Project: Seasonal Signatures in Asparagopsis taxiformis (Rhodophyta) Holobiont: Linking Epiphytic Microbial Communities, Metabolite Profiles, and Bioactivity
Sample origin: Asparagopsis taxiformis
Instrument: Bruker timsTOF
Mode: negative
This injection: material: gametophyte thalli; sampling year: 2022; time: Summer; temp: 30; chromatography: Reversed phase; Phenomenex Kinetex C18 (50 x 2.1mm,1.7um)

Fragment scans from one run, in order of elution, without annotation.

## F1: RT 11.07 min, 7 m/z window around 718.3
312.291 (100), 313.294 (17), 718.317 (11), 423.028 (10), 719.320 (3), 578.268 (2), 716.603 (2)

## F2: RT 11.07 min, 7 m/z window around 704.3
641.574 (100), 642.577 (66), 704.301 (44), 701.590 (31), 312.290 (30), 643.571 (30), 409.011 (22), 702.600 (16), 705.303 (14), 644.578 (13), 703.597 (10), 313.295 (9), 705.589 (9), 701.540 (9), 705.573 (7), 126.905 (6), 704.602 (5), 702.539 (4)

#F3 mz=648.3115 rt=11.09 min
282.207 (100), 611.332 (79)

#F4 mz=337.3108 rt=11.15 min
337.310 (100)

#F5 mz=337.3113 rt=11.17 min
337.308 (100)

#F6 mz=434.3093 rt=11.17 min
312.296 (100), 337.311 (50)

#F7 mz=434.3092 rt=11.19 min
337.313 (100), 338.308 (68), 337.290 (59)

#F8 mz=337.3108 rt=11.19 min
337.311 (100)

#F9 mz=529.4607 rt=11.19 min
529.460 (100), 527.453 (29)

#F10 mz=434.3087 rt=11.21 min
312.291 (100), 337.309 (69), 337.317 (58), 139.018 (44)

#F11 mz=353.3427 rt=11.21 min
353.343 (100)

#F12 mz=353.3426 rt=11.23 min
353.339 (100), 167.273 (9)

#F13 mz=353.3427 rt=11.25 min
353.343 (100)

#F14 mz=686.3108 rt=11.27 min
641.572 (100), 642.568 (26)

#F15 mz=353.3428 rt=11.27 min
353.343 (100)

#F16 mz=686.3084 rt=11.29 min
641.573 (100), 312.294 (22), 354.345 (20), 516.295 (19), 354.369 (14), 353.345 (14)

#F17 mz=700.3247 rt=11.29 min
641.571 (100), 312.292 (41), 642.575 (33), 313.294 (14), 476.275 (14), 312.280 (13), 456.269 (12), 654.604 (11), 540.275 (8), 516.293 (7)

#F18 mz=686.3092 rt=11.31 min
641.574 (100), 642.576 (40), 312.289 (36), 353.340 (27), 354.350 (23), 325.039 (16)

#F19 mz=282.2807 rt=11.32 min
282.280 (100)

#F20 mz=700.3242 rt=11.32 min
641.570 (100), 312.291 (82), 642.578 (50), 516.292 (15), 313.296 (11), 642.535 (10), 126.907 (9), 476.274 (9), 654.608 (9), 496.287 (7), 655.602 (7)

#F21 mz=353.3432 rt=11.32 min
353.343 (100), 169.440 (2)

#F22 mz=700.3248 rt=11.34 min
641.573 (100), 312.292 (67), 476.273 (16), 313.296 (13), 642.567 (12), 642.587 (10), 516.285 (9), 496.280 (8), 457.280 (6), 126.905 (6), 312.270 (6), 517.297 (5), 516.266 (5)

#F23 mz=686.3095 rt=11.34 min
641.572 (100), 642.575 (36), 312.282 (25), 134.893 (24), 126.904 (20), 312.292 (18)

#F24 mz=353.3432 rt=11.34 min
353.343 (100)

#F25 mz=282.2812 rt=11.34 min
282.279 (100), 237.101 (36)

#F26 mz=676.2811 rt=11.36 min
126.905 (100)

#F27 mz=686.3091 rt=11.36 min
312.291 (100), 641.574 (91), 642.577 (47), 354.350 (29), 313.290 (28), 456.260 (24), 516.289 (22), 476.274 (19)

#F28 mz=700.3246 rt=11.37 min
312.292 (100), 641.574 (59), 642.578 (25), 476.278 (19), 496.280 (15), 313.294 (12), 456.270 (11), 305.007 (8), 540.277 (8), 477.270 (7), 562.358 (6), 516.291 (6), 112.986 (6), 655.310 (5)

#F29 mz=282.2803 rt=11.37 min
282.280 (100)

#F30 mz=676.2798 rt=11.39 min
284.284 (100), 126.904 (92)
